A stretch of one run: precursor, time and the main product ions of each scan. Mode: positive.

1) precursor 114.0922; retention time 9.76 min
peak_mz=113.1054 relInt=112
peak_mz=114.0567 relInt=96
peak_mz=114.0716 relInt=130
peak_mz=114.0924 relInt=999

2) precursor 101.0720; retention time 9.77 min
peak_mz=76.9108 relInt=285
peak_mz=101.0720 relInt=999

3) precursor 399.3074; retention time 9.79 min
peak_mz=172.0948 relInt=115
peak_mz=173.0977 relInt=71
peak_mz=196.8711 relInt=110
peak_mz=216.0355 relInt=76
peak_mz=216.9276 relInt=85
peak_mz=219.1733 relInt=76
peak_mz=230.9830 relInt=69
peak_mz=236.1662 relInt=69
peak_mz=243.0809 relInt=66
peak_mz=254.0988 relInt=129
peak_mz=255.1064 relInt=66
peak_mz=265.1481 relInt=82
peak_mz=271.1378 relInt=74
peak_mz=303.0168 relInt=82
peak_mz=314.0967 relInt=76
peak_mz=335.1842 relInt=91
peak_mz=397.4641 relInt=81
peak_mz=399.3087 relInt=999

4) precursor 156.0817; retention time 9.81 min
peak_mz=83.0504 relInt=69
peak_mz=114.1012 relInt=106
peak_mz=122.1440 relInt=18
peak_mz=138.9764 relInt=50
peak_mz=139.0678 relInt=80
peak_mz=156.0820 relInt=999

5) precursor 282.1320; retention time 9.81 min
peak_mz=101.0631 relInt=155
peak_mz=154.1085 relInt=228
peak_mz=174.0641 relInt=249
peak_mz=175.0885 relInt=220
peak_mz=186.1128 relInt=595
peak_mz=187.1178 relInt=245
peak_mz=198.0191 relInt=184
peak_mz=198.1002 relInt=171
peak_mz=200.1286 relInt=175
peak_mz=202.0990 relInt=167
peak_mz=208.0947 relInt=224
peak_mz=239.9850 relInt=179
peak_mz=240.1328 relInt=257
peak_mz=241.1167 relInt=167
peak_mz=265.1350 relInt=196
peak_mz=266.1459 relInt=241
peak_mz=280.1745 relInt=224
peak_mz=282.1328 relInt=999

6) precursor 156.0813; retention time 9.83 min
peak_mz=114.0651 relInt=62
peak_mz=114.1267 relInt=100
peak_mz=137.1055 relInt=94
peak_mz=156.0815 relInt=999

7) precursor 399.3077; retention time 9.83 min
peak_mz=101.0691 relInt=130
peak_mz=133.1034 relInt=164
peak_mz=163.0042 relInt=132
peak_mz=163.0524 relInt=173
peak_mz=165.9233 relInt=171
peak_mz=166.1411 relInt=137
peak_mz=167.0846 relInt=149
peak_mz=184.8864 relInt=142
peak_mz=242.7957 relInt=139
peak_mz=254.0982 relInt=195
peak_mz=269.2130 relInt=137
peak_mz=315.1861 relInt=195
peak_mz=329.0288 relInt=132
peak_mz=329.0577 relInt=178
peak_mz=353.2442 relInt=125
peak_mz=380.3210 relInt=120
peak_mz=381.3063 relInt=125
peak_mz=399.3126 relInt=999

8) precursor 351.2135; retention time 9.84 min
peak_mz=97.1096 relInt=119
peak_mz=111.1162 relInt=112
peak_mz=113.1307 relInt=112
peak_mz=156.9921 relInt=168
peak_mz=182.0939 relInt=119
peak_mz=199.0107 relInt=176
peak_mz=216.9277 relInt=154
peak_mz=226.9489 relInt=106
peak_mz=233.1664 relInt=117
peak_mz=244.8382 relInt=104
peak_mz=247.1986 relInt=121
peak_mz=251.1274 relInt=101
peak_mz=254.2877 relInt=99
peak_mz=265.1512 relInt=104
peak_mz=308.3344 relInt=110
peak_mz=333.1635 relInt=157
peak_mz=349.1980 relInt=340
peak_mz=351.2128 relInt=999

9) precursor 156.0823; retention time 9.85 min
peak_mz=96.0799 relInt=80
peak_mz=97.0757 relInt=74
peak_mz=98.0975 relInt=79
peak_mz=110.0688 relInt=60
peak_mz=115.1164 relInt=54
peak_mz=139.0960 relInt=52
peak_mz=156.0813 relInt=999

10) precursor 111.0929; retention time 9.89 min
peak_mz=83.0631 relInt=43
peak_mz=88.0028 relInt=43
peak_mz=100.0112 relInt=53
peak_mz=109.0202 relInt=46
peak_mz=111.0933 relInt=999

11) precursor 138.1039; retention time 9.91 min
peak_mz=107.0551 relInt=205
peak_mz=120.0527 relInt=199
peak_mz=120.0854 relInt=175
peak_mz=121.0743 relInt=83
peak_mz=122.0716 relInt=184
peak_mz=127.1174 relInt=18
peak_mz=138.1033 relInt=999

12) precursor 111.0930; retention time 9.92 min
peak_mz=97.9617 relInt=12
peak_mz=98.0089 relInt=49
peak_mz=100.0134 relInt=59
peak_mz=111.0927 relInt=999

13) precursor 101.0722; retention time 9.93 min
peak_mz=100.1142 relInt=288
peak_mz=101.0715 relInt=999
peak_mz=101.1071 relInt=317

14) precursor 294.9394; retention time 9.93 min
peak_mz=87.0450 relInt=178
peak_mz=90.9777 relInt=957
peak_mz=109.0721 relInt=155
peak_mz=124.0896 relInt=209
peak_mz=158.9645 relInt=999
peak_mz=159.9753 relInt=147
peak_mz=184.0846 relInt=135
peak_mz=213.1437 relInt=138
peak_mz=226.9532 relInt=793
peak_mz=227.1259 relInt=141
peak_mz=227.9580 relInt=127
peak_mz=228.9541 relInt=257
peak_mz=234.1237 relInt=181
peak_mz=235.0951 relInt=155
peak_mz=238.1255 relInt=169
peak_mz=239.1728 relInt=186
peak_mz=251.0929 relInt=169
peak_mz=293.1493 relInt=130

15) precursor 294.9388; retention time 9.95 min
peak_mz=90.9784 relInt=357
peak_mz=91.9798 relInt=92
peak_mz=101.0771 relInt=92
peak_mz=155.0601 relInt=77
peak_mz=158.9662 relInt=232
peak_mz=160.0481 relInt=127
peak_mz=172.0955 relInt=125
peak_mz=192.0860 relInt=90
peak_mz=194.1303 relInt=125
peak_mz=210.0955 relInt=125
peak_mz=213.1117 relInt=215
peak_mz=223.1377 relInt=84
peak_mz=224.0741 relInt=86
peak_mz=226.9515 relInt=999
peak_mz=227.9596 relInt=111
peak_mz=237.1233 relInt=134
peak_mz=278.1450 relInt=109
peak_mz=293.1866 relInt=82

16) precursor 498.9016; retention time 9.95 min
peak_mz=158.9640 relInt=999
peak_mz=173.1028 relInt=303
peak_mz=203.0837 relInt=270
peak_mz=223.1228 relInt=215
peak_mz=226.9527 relInt=784
peak_mz=227.9550 relInt=236
peak_mz=267.1591 relInt=240
peak_mz=268.1169 relInt=232
peak_mz=270.0716 relInt=249
peak_mz=294.9453 relInt=409
peak_mz=351.2256 relInt=257
peak_mz=362.9257 relInt=312
peak_mz=365.1080 relInt=223
peak_mz=443.4904 relInt=308
peak_mz=443.8002 relInt=253
peak_mz=479.2458 relInt=215
peak_mz=496.1698 relInt=274
peak_mz=497.3927 relInt=249

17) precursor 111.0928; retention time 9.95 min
peak_mz=88.0028 relInt=170
peak_mz=88.9977 relInt=106
peak_mz=93.1159 relInt=65
peak_mz=94.0678 relInt=155
peak_mz=97.0097 relInt=165
peak_mz=98.0108 relInt=116
peak_mz=99.9968 relInt=160
peak_mz=100.0143 relInt=160
peak_mz=111.0943 relInt=999

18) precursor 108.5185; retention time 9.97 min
peak_mz=82.9960 relInt=220
peak_mz=86.0099 relInt=251
peak_mz=87.0060 relInt=124
peak_mz=87.0653 relInt=223
peak_mz=88.0046 relInt=248
peak_mz=88.0251 relInt=213
peak_mz=89.0099 relInt=202
peak_mz=89.0539 relInt=57
peak_mz=90.9474 relInt=181
peak_mz=95.0130 relInt=227
peak_mz=98.0133 relInt=999
peak_mz=99.0190 relInt=305
peak_mz=104.0385 relInt=230
peak_mz=106.0365 relInt=492
peak_mz=107.0170 relInt=266

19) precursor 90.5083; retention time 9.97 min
peak_mz=77.9971 relInt=90
peak_mz=78.9994 relInt=498
peak_mz=79.0177 relInt=661
peak_mz=79.9973 relInt=94
peak_mz=80.0097 relInt=119
peak_mz=83.9987 relInt=112
peak_mz=84.9965 relInt=118
peak_mz=87.0051 relInt=415
peak_mz=88.0051 relInt=999
peak_mz=88.0244 relInt=929
peak_mz=89.0044 relInt=160

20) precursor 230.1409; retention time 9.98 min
peak_mz=84.9598 relInt=136
peak_mz=109.0989 relInt=125
peak_mz=120.9735 relInt=123
peak_mz=140.9165 relInt=123
peak_mz=147.9548 relInt=227
peak_mz=149.0835 relInt=123
peak_mz=165.9616 relInt=130
peak_mz=167.9652 relInt=132
peak_mz=172.0975 relInt=123
peak_mz=176.1184 relInt=153
peak_mz=187.0361 relInt=132
peak_mz=187.1285 relInt=134
peak_mz=193.1282 relInt=125
peak_mz=196.2438 relInt=157
peak_mz=196.8764 relInt=132
peak_mz=206.9777 relInt=134
peak_mz=210.0060 relInt=136
peak_mz=230.1407 relInt=999

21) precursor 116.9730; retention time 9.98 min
peak_mz=74.9377 relInt=160
peak_mz=85.9504 relInt=172
peak_mz=92.9451 relInt=104
peak_mz=95.0072 relInt=83
peak_mz=97.9871 relInt=107
peak_mz=98.9621 relInt=258
peak_mz=99.9470 relInt=121
peak_mz=99.9698 relInt=178
peak_mz=103.9554 relInt=142
peak_mz=104.9529 relInt=178
peak_mz=107.9433 relInt=107
peak_mz=116.9732 relInt=999

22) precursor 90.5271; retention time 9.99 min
peak_mz=78.9975 relInt=80
peak_mz=79.0178 relInt=853
peak_mz=82.0263 relInt=82
peak_mz=87.0037 relInt=298
peak_mz=88.0056 relInt=158
peak_mz=88.0237 relInt=999
peak_mz=89.0051 relInt=161

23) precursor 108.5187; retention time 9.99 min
peak_mz=77.0013 relInt=203
peak_mz=77.0188 relInt=263
peak_mz=77.9971 relInt=239
peak_mz=86.0068 relInt=314
peak_mz=87.0047 relInt=848
peak_mz=87.0337 relInt=44
peak_mz=89.0089 relInt=326
peak_mz=89.9661 relInt=207
peak_mz=90.1057 relInt=76
peak_mz=96.0077 relInt=259
peak_mz=98.0144 relInt=999
peak_mz=104.9957 relInt=267
peak_mz=105.0140 relInt=275

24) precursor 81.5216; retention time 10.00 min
peak_mz=75.0134 relInt=122
peak_mz=79.0183 relInt=999
peak_mz=80.0203 relInt=98

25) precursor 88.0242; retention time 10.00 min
peak_mz=84.9946 relInt=796
peak_mz=86.0093 relInt=999
peak_mz=88.0270 relInt=918

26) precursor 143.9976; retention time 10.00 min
peak_mz=84.9595 relInt=825
peak_mz=101.9486 relInt=249
peak_mz=102.9714 relInt=296
peak_mz=103.9573 relInt=308
peak_mz=104.0087 relInt=557
peak_mz=104.0323 relInt=233
peak_mz=114.9589 relInt=371
peak_mz=117.9627 relInt=229
peak_mz=117.9814 relInt=229
peak_mz=120.9822 relInt=249
peak_mz=121.9675 relInt=999
peak_mz=124.9688 relInt=292
peak_mz=125.9862 relInt=818
peak_mz=126.9606 relInt=269
peak_mz=128.9638 relInt=237
peak_mz=131.9608 relInt=537
peak_mz=133.0001 relInt=371
peak_mz=143.9970 relInt=363

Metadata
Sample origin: Homo sapiens
Instrument: maXis
Preparation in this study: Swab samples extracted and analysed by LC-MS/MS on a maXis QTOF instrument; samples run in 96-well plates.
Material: skin of right hand
Project: Amazon skin and environmental samples
